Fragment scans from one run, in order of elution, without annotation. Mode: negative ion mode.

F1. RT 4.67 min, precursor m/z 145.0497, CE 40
mz,intensity
62.391,100
62.605,58
63.183,51
64.185,56
76.131,58
101.454,59
120.965,54

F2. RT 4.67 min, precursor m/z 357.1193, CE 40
mz,intensity
119.138,37
124.971,32
174.958,32
176.094,33
195.067,71
205.860,31
300.960,32
300.997,100
353.357,33
357.123,75

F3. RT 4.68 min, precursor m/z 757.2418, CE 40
mz,intensity
55.085,14
300.998,100
552.239,16
698.903,19
710.213,28

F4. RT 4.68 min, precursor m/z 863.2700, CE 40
mz,intensity
66.908,12
158.013,11
165.030,11
184.995,11
217.108,100
300.988,39
339.953,13
405.217,13

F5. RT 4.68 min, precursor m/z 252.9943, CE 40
mz,intensity
52.040,47
77.915,53
96.960,64
104.995,62
120.990,69
140.116,42
217.092,100
217.134,61

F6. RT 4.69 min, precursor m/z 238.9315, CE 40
mz,intensity
102.957,100
159.104,26
210.897,32
211.231,23
223.279,25

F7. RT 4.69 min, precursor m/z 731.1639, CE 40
mz,intensity
51.066,13
59.887,13
185.102,17
300.997,100
400.713,17
548.757,16
710.052,27

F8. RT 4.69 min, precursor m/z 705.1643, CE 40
mz,intensity
62.900,34
78.958,100
159.055,37
212.823,39
300.969,98
301.011,89

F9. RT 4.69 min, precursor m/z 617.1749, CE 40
mz,intensity
140.022,6
153.018,8
214.105,100
224.984,7
243.050,9
270.746,7
296.824,8
300.972,21
301.013,10
617.174,9

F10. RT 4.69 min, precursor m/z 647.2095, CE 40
mz,intensity
71.013,19
125.025,9
215.226,100
243.052,19
300.971,19
301.008,15

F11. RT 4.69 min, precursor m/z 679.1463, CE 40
mz,intensity
196.185,6
214.121,100
216.892,6
288.312,6
300.995,27
334.904,7
513.184,7

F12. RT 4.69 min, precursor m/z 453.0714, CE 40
mz,intensity
112.986,44
194.156,24
214.046,24
214.089,74
214.129,100
214.172,35
222.001,23
232.906,24
256.727,24
300.991,42

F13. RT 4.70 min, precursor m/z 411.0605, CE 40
mz,intensity
56.136,6
62.339,5
96.959,81
141.570,5
220.514,25
241.004,12
411.060,100

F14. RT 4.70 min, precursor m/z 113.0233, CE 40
mz,intensity
62.396,100
68.995,84
86.881,98

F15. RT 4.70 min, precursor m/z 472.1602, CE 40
mz,intensity
84.008,14
103.020,17
107.915,14
128.035,25
300.975,38
364.201,17
404.160,21
472.156,100

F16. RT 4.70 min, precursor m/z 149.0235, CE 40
mz,intensity
53.361,61
62.430,100
69.535,50
91.047,56
103.813,53

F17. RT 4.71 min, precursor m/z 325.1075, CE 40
mz,intensity
124.006,24
151.027,4
195.044,13
215.959,25
223.043,9
300.963,3
300.999,7
325.108,100

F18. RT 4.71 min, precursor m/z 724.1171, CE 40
mz,intensity
144.050,22
167.890,22
228.976,22
300.965,39
301.007,100
709.962,57

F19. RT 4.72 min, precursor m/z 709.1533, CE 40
mz,intensity
141.036,15
215.855,100
215.880,26
300.971,21
301.008,20
303.172,13
437.380,16

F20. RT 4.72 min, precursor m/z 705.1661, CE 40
mz,intensity
75.948,27
78.958,100
244.901,29
286.312,33
300.981,67
399.341,33

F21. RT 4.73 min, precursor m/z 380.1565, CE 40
mz,intensity
59.013,8
71.013,17
88.040,2
89.024,5
101.024,6
146.081,41
300.967,5
301.007,9
308.138,4
380.156,100

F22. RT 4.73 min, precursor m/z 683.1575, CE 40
mz,intensity
59.013,36
89.024,34
189.169,28
203.253,32
300.972,100
301.014,51
521.335,27
605.957,28
625.209,43

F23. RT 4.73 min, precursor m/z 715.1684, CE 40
mz,intensity
170.959,25
300.968,100
301.013,88
354.380,27
371.124,26
388.335,27
667.084,26
710.177,74

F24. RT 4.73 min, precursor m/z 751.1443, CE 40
mz,intensity
98.869,36
106.065,34
131.062,32
137.920,33
170.025,33
184.949,39
219.089,28
300.964,59
301.003,100

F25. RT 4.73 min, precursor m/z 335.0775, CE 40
mz,intensity
59.013,7
125.025,27
151.025,73
165.020,9
177.021,20
192.062,7
214.163,100
267.074,58
299.215,7
301.001,25

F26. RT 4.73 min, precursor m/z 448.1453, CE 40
mz,intensity
108.056,22
122.024,100
146.084,24
300.973,79
301.015,48
380.160,57
402.140,32

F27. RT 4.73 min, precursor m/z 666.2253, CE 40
mz,intensity
88.879,11
158.980,15
240.175,12
300.984,100
367.446,12
638.615,12

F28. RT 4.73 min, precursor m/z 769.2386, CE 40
mz,intensity
180.026,27
300.976,100
399.176,32
465.301,34
623.890,35
693.493,31

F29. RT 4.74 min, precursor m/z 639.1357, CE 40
mz,intensity
67.937,12
159.123,19
188.118,13
300.991,100
426.742,13
463.269,13

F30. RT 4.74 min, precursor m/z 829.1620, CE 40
mz,intensity
71.025,14
116.927,17
219.006,17
253.857,19
300.976,100
301.017,36
709.186,35

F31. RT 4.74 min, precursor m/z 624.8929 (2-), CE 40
mz,intensity
89.023,76
101.023,71
113.023,39
119.034,42
125.023,65
143.034,15
161.045,39
179.056,100
221.067,42
485.150,27

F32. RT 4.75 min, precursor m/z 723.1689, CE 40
mz,intensity
55.961,12
78.958,32
96.959,62
96.969,74
159.166,13
300.983,100
407.222,12
407.911,13

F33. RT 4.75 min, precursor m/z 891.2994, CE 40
mz,intensity
78.986,12
159.140,16
300.982,100
383.999,15
696.683,15
709.396,18
709.513,18

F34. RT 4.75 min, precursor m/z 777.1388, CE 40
mz,intensity
220.879,19
300.980,100
301.024,28
337.152,18
679.564,20
749.706,21

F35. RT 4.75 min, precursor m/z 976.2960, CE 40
mz,intensity
144.046,16
197.068,14
224.793,14
300.999,100
688.826,14
709.546,23
709.665,19

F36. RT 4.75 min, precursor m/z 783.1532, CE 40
mz,intensity
111.139,60
300.976,95
301.037,100
455.531,57
741.969,64

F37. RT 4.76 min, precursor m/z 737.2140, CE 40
mz,intensity
110.976,24
300.991,100
498.430,14
709.990,33

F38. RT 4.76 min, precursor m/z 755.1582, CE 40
mz,intensity
158.928,34
300.971,100
301.012,76
309.703,29
452.137,40
619.351,38
709.551,43

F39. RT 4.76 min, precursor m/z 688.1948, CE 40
mz,intensity
61.987,100
301.007,49
378.039,12
400.953,12

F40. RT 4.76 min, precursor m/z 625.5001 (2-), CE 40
mz,intensity
89.023,47
101.023,60
113.023,29
119.034,30
125.023,52
161.045,23
179.056,100
221.067,33
300.996,15
485.153,24

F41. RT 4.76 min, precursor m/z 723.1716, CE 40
mz,intensity
78.959,62
96.959,79
96.970,93
108.122,17
141.053,17
149.829,16
300.999,100
540.345,21
709.485,31

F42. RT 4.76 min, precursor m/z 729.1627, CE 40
mz,intensity
99.860,22
162.207,25
300.987,100
301.042,31
397.176,31
608.541,26
619.865,27

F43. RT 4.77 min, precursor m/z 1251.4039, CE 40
mz,intensity
103.972,10
155.916,9
300.985,100
625.200,57
648.568,9
714.170,23
722.517,8

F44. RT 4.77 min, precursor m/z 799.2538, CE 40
mz,intensity
300.982,100
353.978,9
445.831,10
714.735,29

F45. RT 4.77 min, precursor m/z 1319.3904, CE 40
mz,intensity
92.966,17
300.977,100
710.202,28
918.778,21

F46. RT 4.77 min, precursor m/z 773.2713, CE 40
mz,intensity
67.889,22
117.067,26
242.921,23
300.991,100
301.047,23
444.949,24

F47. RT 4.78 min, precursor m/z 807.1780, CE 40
mz,intensity
232.194,27
300.970,100
301.014,75
659.386,29
710.241,56

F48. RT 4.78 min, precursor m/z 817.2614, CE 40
mz,intensity
137.120,21
300.973,100
301.016,55
547.760,23
565.319,22
709.999,46
772.483,22

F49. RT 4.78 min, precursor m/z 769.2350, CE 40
mz,intensity
66.996,10
96.121,11
119.912,11
205.780,10
300.990,100
317.046,13
710.009,31
720.642,11
739.697,11

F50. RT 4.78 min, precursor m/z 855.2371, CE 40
mz,intensity
95.133,18
100.978,22
300.972,100
301.015,67
351.391,23
466.940,22
619.489,23
710.134,38
710.264,44

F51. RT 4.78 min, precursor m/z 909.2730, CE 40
mz,intensity
192.917,13
300.994,100
342.730,11
639.305,14
656.042,14
709.984,29
792.015,14

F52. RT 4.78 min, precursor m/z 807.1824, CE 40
mz,intensity
105.906,29
300.936,38
300.999,100
396.115,25
734.942,24

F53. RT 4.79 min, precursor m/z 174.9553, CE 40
mz,intensity
113.060,3
118.965,28
131.070,3
146.960,100
160.976,2
174.955,16

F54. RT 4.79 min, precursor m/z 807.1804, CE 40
mz,intensity
246.934,16
300.966,68
301.011,100
406.857,16
714.227,59

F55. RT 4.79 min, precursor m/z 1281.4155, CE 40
mz,intensity
170.036,24
176.956,23
300.974,100
301.016,47
388.828,20
625.207,26
655.208,31
710.188,40
710.309,24
808.992,22

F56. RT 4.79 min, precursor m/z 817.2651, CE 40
mz,intensity
62.928,12
154.072,12
219.204,13
300.996,100
386.750,13
401.226,12
412.966,11
505.909,13
710.433,16

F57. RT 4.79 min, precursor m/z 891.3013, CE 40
mz,intensity
147.878,13
173.999,13
229.276,14
300.994,100
637.614,15
710.321,24
770.481,15

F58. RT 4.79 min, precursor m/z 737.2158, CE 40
mz,intensity
51.973,40
55.899,34
110.975,47
126.827,38
134.101,39
158.861,37
300.978,100
321.055,45
426.181,42

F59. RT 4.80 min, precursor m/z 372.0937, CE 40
mz,intensity
59.013,10
71.013,12
75.008,10
85.029,12
113.023,19
122.024,62
214.755,18
214.781,18
249.061,100
372.093,67

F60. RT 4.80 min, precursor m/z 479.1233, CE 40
mz,intensity
118.981,19
140.012,32
213.818,25
213.848,19
213.882,50
213.922,100
213.960,19
299.063,27
300.983,32
479.130,23

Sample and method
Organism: Triticum aestivum
MS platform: Thermo Q Exactive HF-X Orbitrap
Extract: 80% methanol
Strain: Zhengmai 7698
Material: grain
Method: negative polarity, C18
Sample: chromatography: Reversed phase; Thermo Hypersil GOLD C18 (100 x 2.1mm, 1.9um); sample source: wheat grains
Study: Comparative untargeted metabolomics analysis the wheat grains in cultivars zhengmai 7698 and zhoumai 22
